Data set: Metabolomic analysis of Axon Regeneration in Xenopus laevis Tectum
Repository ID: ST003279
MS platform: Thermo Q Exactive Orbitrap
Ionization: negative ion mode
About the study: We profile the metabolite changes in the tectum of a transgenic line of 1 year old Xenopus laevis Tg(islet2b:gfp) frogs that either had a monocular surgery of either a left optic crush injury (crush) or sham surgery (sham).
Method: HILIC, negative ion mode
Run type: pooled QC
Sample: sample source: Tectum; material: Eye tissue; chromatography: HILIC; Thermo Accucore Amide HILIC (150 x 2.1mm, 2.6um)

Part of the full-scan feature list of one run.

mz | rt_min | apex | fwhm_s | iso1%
180.9725 | 6.80 | 2.5e5 | 32 | -
112.9870 | 6.80 | 4.9e4 | 13 | -
208.9343 | 6.82 | 2.5e5 | 22 | -
90.0265 | 6.82 | 1.2e5 | 12 | -
82.9529 | 6.83 | 8.8e5 | 26 | -
186.1031 | 6.83 | 5.7e5 | 20 | -
84.9499 | 6.83 | 2.6e5 | 10 | -
256.0496 | 6.83 | 2.6e5 | 25 | -
194.9673 | 6.83 | 2.3e5 | 10 | -
209.0679 | 6.83 | 1.8e5 | 25 | -
188.8970 | 6.83 | 1.7e5 | 26 | -
140.9118 | 6.83 | 1.4e5 | 13 | -
193.9262 | 6.83 | 1.3e5 | 24 | -
184.0191 | 6.83 | 1.1e5 | 19 | -
210.9313 | 6.83 | 1.0e5 | 48 | -
250.1118 | 6.83 | 9.0e4 | 19 | -
258.0467 | 6.83 | 8.5e4 | 18 | -
118.0499 | 6.83 | 8.3e4 | 48 | -
221.0121 | 6.83 | 7.4e4 | 8 | -
222.0801 | 6.83 | 6.3e4 | 25 | -
211.0648 | 6.83 | 6.3e4 | 21 | -
90.9931 | 6.83 | 5.3e4 | 13 | -
226.0486 | 6.83 | 4.8e4 | 7 | -
106.0399 | 6.87 | 7.8e5 | 6 | -
192.9284 | 6.87 | 1.2e5 | 10 | -
82.9707 | 6.87 | 9.4e4 | 14 | -
145.0610 | 6.88 | 4.1e5 | 5 | -
105.0182 | 6.88 | 3.8e5 | 14 | -
102.9557 | 6.88 | 3.7e5 | 17 | -
129.0547 | 6.88 | 1.3e5 | 12 | -
187.0970 | 6.88 | 5.6e4 | 22 | -
136.1065 | 6.92 | 7.5e4 | 10 | -
146.9377 | 6.94 | 8.4e5 | 9 | -
106.0399 | 6.94 | 8.2e5 | 5 | 6
138.8592 | 6.94 | 8.0e5 | 5 | -
155.8733 | 6.94 | 7.5e5 | 5 | -
189.9310 | 6.94 | 6.9e5 | 12 | -
235.9261 | 6.94 | 6.5e5 | 4 | -
214.1347 | 6.94 | 5.8e5 | 7 | -
114.0164 | 6.94 | 4.5e5 | 5 | -
